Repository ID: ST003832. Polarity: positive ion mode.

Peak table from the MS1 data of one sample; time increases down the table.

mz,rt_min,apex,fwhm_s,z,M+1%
460.770,19.46,1.0e5,26,-,-
278.829,19.46,7.7e4,22,-,-
660.682,19.46,6.2e4,26,-,-
175.090,19.46,3.7e4,66,-,-
622.725,19.48,7.4e4,26,-,-
582.707,19.48,4.9e4,29,-,-
400.767,19.48,4.8e4,26,-,-
662.680,19.48,4.2e4,23,-,-
760.636,19.48,3.9e4,20,-,-
151.097,19.48,3.5e4,62,-,-
562.724,19.48,3.4e4,23,-,-
163.133,19.51,5.4e4,71,-,-
782.619,19.51,5.3e4,25,-,-
193.143,19.51,4.5e4,65,-,-
624.724,19.51,3.5e4,25,-,-
598.682,19.56,4.4e4,28,-,-
194.118,19.58,6.5e4,72,-,-
194.085,19.58,5.2e4,56,-,-
251.185,19.64,6.7e4,69,-,-
228.196,19.66,1.1e5,68,-,-
510.742,19.71,4.7e4,17,-,-
138.091,19.71,4.4e4,65,-,-
144.982,19.74,3.8e5,19,-,-
172.133,19.77,1.3e5,68,-,-
239.139,19.79,1.2e5,60,-,-
241.154,19.79,3.6e4,54,-,-
184.920,19.82,3.9e5,14,-,-
168.946,19.82,3.8e5,8,-,-
290.884,19.82,3.2e5,6,-,-
306.858,19.82,2.3e5,14,-,-
356.855,19.82,1.4e5,9,-,-
372.829,19.82,1.1e5,14,-,-
334.874,19.82,1.0e5,9,-,-
412.822,19.82,7.7e4,8,-,-
350.847,19.82,7.2e4,19,-,-
494.768,19.82,5.2e4,14,-,-
140.972,19.82,5.1e4,14,-,-
434.830,19.82,3.6e4,17,-,-
388.803,19.84,7.6e4,19,-,-
244.190,19.84,5.3e4,66,-,-
428.796,19.84,4.8e4,14,-,-
143.040,19.87,1.4e5,39,-,-
139.018,19.87,4.1e4,51,-,-
216.837,19.87,3.8e4,19,-,-
123.040,19.90,9.2e4,63,1,15
89.107,19.90,4.9e4,22,-,-
276.195,19.92,1.5e5,63,-,-
263.146,19.92,6.5e4,19,-,-
226.180,19.92,6.3e4,66,-,-
119.040,19.92,3.6e4,42,-,-
164.067,19.95,1.0e5,56,1,12
200.863,19.97,4.2e4,11,-,-
